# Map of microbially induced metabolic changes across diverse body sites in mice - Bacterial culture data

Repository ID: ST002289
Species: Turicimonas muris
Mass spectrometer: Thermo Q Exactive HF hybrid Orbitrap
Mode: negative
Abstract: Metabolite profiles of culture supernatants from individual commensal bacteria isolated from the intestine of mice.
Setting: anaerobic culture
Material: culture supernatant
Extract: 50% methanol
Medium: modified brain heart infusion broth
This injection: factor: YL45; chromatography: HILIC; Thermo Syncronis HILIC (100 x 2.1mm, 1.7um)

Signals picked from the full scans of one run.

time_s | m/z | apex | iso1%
348 | 261.108 | 3.0e4 | -
348 | 515.236 | 2.9e4 | -
348 | 287.113 | 2.8e4 | -
348 | 336.152 | 2.4e4 | -
348 | 407.139 | 2.3e4 | -
348 | 273.108 | 2.2e4 | -
348 | 514.260 | 2.1e4 | -
348 | 373.090 | 2.1e4 | -
348 | 313.116 | 2.0e4 | -
348 | 481.298 | 1.8e4 | -
348 | 267.128 | 1.7e4 | -
348 | 185.165 | 1.6e4 | -
348 | 450.244 | 1.6e4 | -
348 | 355.126 | 1.5e4 | -
348 | 365.129 | 1.5e4 | -
348 | 254.012 | 1.3e4 | -
348 | 417.095 | 1.2e4 | -
348 | 375.085 | 1.2e4 | -
348 | 517.232 | 1.2e4 | -
348 | 335.181 | 1.1e4 | -
349 | 249.134 | 7.4e4 | 13
349 | 230.152 | 3.1e4 | -
349 | 329.079 | 2.8e4 | -
349 | 355.027 | 1.4e4 | -
349 | 468.244 | 1.3e4 | -
349 | 86.993 | 6.4e4 | -
349 | 369.176 | 3.5e4 | -
349 | 270.145 | 1.3e4 | -
349 | 455.213 | 1.3e4 | -
349 | 426.234 | 1.1e4 | -
350 | 425.239 | 6.7e4 | 22
350 | 438.111 | 3.9e4 | 22
350 | 359.084 | 3.4e4 | -
350 | 260.040 | 2.8e4 | -
350 | 401.095 | 2.1e4 | -
350 | 137.986 | 1.3e4 | -
350 | 327.074 | 1.2e4 | -
351 | 375.139 | 1.6e4 | -
351 | 158.045 | 1.3e4 | -
351 | 165.891 | 1.2e4 | -
352 | 217.082 | 4.9e4 | -
352 | 189.051 | 4.1e4 | -
352 | 376.150 | 2.7e4 | -
352 | 316.096 | 2.1e4 | -
352 | 404.144 | 1.9e4 | -
352 | 392.142 | 1.5e4 | -
352 | 480.158 | 1.3e4 | -
352 | 133.015 | 1.2e4 | -
352 | 227.078 | 2.5e4 | -
352 | 146.045 | 1.7e4 | -
352 | 218.028 | 1.4e4 | -
352 | 227.959 | 1.4e4 | -
352 | 375.210 | 1.1e4 | -
353 | 261.126 | 9.3e4 | 12
353 | 257.113 | 9.2e4 | 9
353 | 438.147 | 2.8e4 | -
353 | 396.137 | 2.1e4 | -
353 | 376.222 | 2.0e4 | -
353 | 350.132 | 2.0e4 | -
353 | 364.126 | 1.9e4 | -
353 | 187.072 | 1.3e4 | -
354 | 241.093 | 1.1e5 | 9
354 | 316.165 | 3.0e4 | -
354 | 360.122 | 1.3e4 | -
354 | 235.887 | 3.2e4 | -
354 | 329.109 | 2.5e4 | -
354 | 214.877 | 2.2e4 | -
354 | 403.160 | 1.5e4 | -
355 | 144.959 | 4.6e4 | -
355 | 212.880 | 3.9e4 | -
355 | 229.118 | 3.8e4 | -
355 | 264.919 | 2.7e4 | -
355 | 94.995 | 1.9e4 | -
355 | 287.926 | 1.7e4 | -
355 | 245.915 | 1.6e4 | -
355 | 332.980 | 1.2e4 | -
356 | 356.145 | 6.8e4 | 18
356 | 222.909 | 4.6e4 | -
356 | 171.986 | 3.9e4 | -
356 | 186.933 | 3.5e4 | -
356 | 230.942 | 1.8e4 | -
356 | 178.919 | 1.6e4 | -
356 | 224.906 | 1.5e4 | -
356 | 170.870 | 1.4e4 | -
356 | 172.867 | 1.2e4 | -
357 | 331.107 | 8.3e4 | -
357 | 300.925 | 5.6e4 | -
357 | 374.207 | 4.5e4 | -
357 | 189.931 | 2.7e4 | -
357 | 634.268 | 2.2e4 | -
357 | 92.929 | 1.3e4 | -
357 | 215.066 | 2.8e4 | -
357 | 439.218 | 1.9e4 | -
357 | 145.941 | 1.7e4 | -
357 | 368.912 | 1.5e4 | -
358 | 337.150 | 1.0e5 | 17
358 | 471.259 | 8.8e4 | 27
358 | 295.140 | 8.4e4 | 14
358 | 98.971 | 2.4e4 | -
358 | 185.949 | 2.0e4 | -
